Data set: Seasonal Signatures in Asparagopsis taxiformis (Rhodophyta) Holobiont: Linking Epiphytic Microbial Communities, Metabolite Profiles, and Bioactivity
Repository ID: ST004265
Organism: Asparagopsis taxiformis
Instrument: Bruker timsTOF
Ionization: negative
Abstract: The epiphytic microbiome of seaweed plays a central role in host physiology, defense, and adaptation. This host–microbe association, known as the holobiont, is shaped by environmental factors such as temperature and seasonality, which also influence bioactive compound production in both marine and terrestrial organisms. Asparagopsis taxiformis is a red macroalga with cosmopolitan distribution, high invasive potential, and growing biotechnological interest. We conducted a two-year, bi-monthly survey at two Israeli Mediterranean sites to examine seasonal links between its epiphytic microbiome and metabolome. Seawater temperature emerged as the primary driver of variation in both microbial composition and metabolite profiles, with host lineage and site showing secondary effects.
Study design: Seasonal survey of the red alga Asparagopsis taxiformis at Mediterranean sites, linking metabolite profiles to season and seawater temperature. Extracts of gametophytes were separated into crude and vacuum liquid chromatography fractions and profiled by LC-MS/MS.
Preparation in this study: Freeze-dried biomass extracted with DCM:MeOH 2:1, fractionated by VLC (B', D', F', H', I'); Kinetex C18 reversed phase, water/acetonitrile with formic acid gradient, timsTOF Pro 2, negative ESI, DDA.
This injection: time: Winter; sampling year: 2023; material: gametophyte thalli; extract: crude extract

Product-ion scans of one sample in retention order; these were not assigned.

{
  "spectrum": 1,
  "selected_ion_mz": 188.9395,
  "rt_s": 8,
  "peak_mz": [126.9055],
  "intensity": [1000]
}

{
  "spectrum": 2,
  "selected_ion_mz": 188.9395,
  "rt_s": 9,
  "peak_mz": [126.9056],
  "intensity": [1000]
}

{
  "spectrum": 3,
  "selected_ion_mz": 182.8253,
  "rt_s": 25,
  "peak_mz": [116.0346, 124.9914, 182.8262],
  "intensity": [270, 1000, 784]
}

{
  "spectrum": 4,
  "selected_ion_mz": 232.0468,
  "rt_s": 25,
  "peak_mz": [128.0361],
  "intensity": [1000]
}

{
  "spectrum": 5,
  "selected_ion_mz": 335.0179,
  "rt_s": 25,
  "peak_mz": [112.0418, 124.9907, 156.0303, 182.8249],
  "intensity": [518, 1000, 494, 600]
}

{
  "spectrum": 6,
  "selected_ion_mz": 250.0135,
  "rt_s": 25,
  "peak_mz": [106.9820, 109.9989, 124.9911],
  "intensity": [324, 269, 1000]
}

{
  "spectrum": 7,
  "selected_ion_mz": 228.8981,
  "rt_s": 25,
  "peak_mz": [124.0067, 124.9921, 168.0253],
  "intensity": [111, 1000, 91]
}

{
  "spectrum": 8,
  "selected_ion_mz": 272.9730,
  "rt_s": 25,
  "peak_mz": [124.9920, 129.0182],
  "intensity": [1000, 569]
}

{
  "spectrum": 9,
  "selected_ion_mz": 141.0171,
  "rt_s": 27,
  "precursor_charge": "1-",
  "peak_mz": [140.8720],
  "intensity": [1000]
}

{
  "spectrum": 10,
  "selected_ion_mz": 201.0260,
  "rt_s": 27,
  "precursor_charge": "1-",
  "peak_mz": [113.0467, 124.9924, 157.0344],
  "intensity": [870, 551, 1000]
}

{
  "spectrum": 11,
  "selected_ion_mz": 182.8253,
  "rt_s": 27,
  "peak_mz": [102.9570, 124.0079, 124.9919, 125.9961, 180.8271, 180.8424, 182.8255],
  "intensity": [21, 181, 306, 43, 474, 69, 1000]
}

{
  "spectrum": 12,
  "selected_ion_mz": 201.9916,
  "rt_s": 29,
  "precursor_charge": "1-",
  "peak_mz": [120.9118],
  "intensity": [1000]
}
